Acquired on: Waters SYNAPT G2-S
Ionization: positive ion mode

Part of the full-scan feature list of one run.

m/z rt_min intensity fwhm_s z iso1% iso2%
707.490 10.49 5.9e2 10 - - -
103.956 10.49 5.4e2 8 - - -
776.553 10.51 1.7e3 8 2 68 -
683.970 10.51 1.6e3 10 2 87 -
355.282 10.51 1.5e3 7 - - -
681.493 10.51 1.5e3 8 2 71 -
801.041 10.51 1.3e3 11 2 71 -
653.426 10.51 9.5e2 10 - - -
761.505 10.51 8.4e2 23 - - -
243.884 10.51 8.1e2 10 - - -
633.426 10.51 7.8e2 7 - - -
662.946 10.51 7.6e2 8 - - -
738.491 10.51 7.4e2 14 - - -
723.492 10.51 7.3e2 10 - - -
757.489 10.51 7.1e2 17 - - -
709.970 10.51 6.8e2 11 - - -
648.438 10.51 6.4e2 13 - - -
779.031 10.53 1.2e3 7 - - -
743.477 10.53 6.8e2 11 - - -
670.940 10.53 6.4e2 5 - - -
806.522 10.53 5.5e2 9 - - -
684.208 10.53 5.5e2 7 - - -
754.539 10.55 1.3e3 6 2 83 -
669.448 10.55 1.2e3 11 1 70 -
685.445 10.55 1.1e3 5 - - -
700.471 10.55 9.0e2 20 - - -
688.451 10.55 8.7e2 15 - - -
742.504 10.55 8.7e2 15 - - -
762.525 10.55 8.4e2 10 - - -
691.958 10.55 8.4e2 8 - - -
713.471 10.55 8.0e2 11 - - -
722.463 10.55 7.7e2 19 - - -
672.421 10.55 7.0e2 5 - - -
666.787 10.55 6.9e2 10 - - -
736.985 10.55 6.5e2 14 - - -
661.958 10.57 1.3e3 6 2 116 -
725.481 10.57 1.3e3 12 - - -
757.519 10.57 1.2e3 7 - - -
699.464 10.57 1.2e3 6 - - -
698.473 10.57 1.1e3 13 - - -
663.439 10.57 1.1e3 10 - - -
669.459 10.57 9.0e2 11 - - -
787.017 10.57 7.4e2 9 - - -
308.207 10.57 4.5e2 9 - - -
659.480 10.58 1.1e3 5 2 87 -
694.473 10.58 9.7e2 8 - - -
705.471 10.58 9.7e2 15 - - -
721.974 10.58 8.8e2 16 - - -
766.004 10.58 8.6e2 7 - - -
662.433 10.58 8.3e2 10 - - -
769.516 10.58 7.8e2 10 - - -
730.464 10.58 7.7e2 15 - - -
717.474 10.60 1.6e3 10 - - -
727.472 10.60 1.0e3 5 - - -
696.459 10.60 1.0e3 6 - - -
716.476 10.60 9.7e2 22 - - -
742.997 10.60 8.6e2 12 - - -
671.460 10.60 6.8e2 8 - - -
692.447 10.62 1.4e3 5 - - -
682.445 10.62 1.1e3 8 - - -
732.528 10.62 1.0e3 6 - - -
635.420 10.62 8.5e2 6 - - -
746.254 10.62 8.3e2 8 - - -
668.440 10.62 7.7e2 7 - - -
799.513 10.62 7.2e2 7 - - -
781.507 10.62 7.2e2 11 - - -
817.534 10.62 7.0e2 8 - - -
786.510 10.62 6.8e2 7 - - -
574.398 10.62 6.3e2 7 - - -
750.250 10.62 6.1e2 11 - - -
697.450 10.63 1.3e3 17 - - -
100.957 10.63 1.3e3 94 - - -
686.454 10.63 1.2e3 20 - - -
765.002 10.63 1.1e3 14 - - -
690.449 10.63 1.0e3 7 - - -
141.984 10.63 9.9e2 96 - - -
701.139 10.63 8.2e2 11 - - -
747.488 10.63 7.7e2 24 - - -
658.446 10.63 7.4e2 16 - - -
669.948 10.63 7.1e2 12 - - -
790.507 10.63 7.1e2 7 - - -
217.105 10.63 6.5e2 39 - - -
743.990 10.65 9.7e2 14 - - -
652.442 10.65 9.2e2 14 - - -
690.472 10.65 8.2e2 23 - - -
709.233 10.65 7.0e2 9 - - -
816.536 10.65 6.7e2 15 - - -
732.481 10.67 1.7e3 12 - - -
692.457 10.67 1.2e3 17 - - -
803.542 10.67 7.8e2 10 - - -
721.483 10.69 1.5e3 17 - - -
767.501 10.69 1.1e3 18 - - -
795.530 10.69 1.1e3 9 - - -
674.439 10.69 9.5e2 13 - - -
675.434 10.69 7.0e2 13 - - -
770.845 10.69 5.4e2 8 - - -
550.431 10.70 2.0e3 23 1 37 -
718.470 10.70 1.3e3 16 - - -
663.447 10.70 1.2e3 7 - - -
673.445 10.70 1.1e3 11 - - -
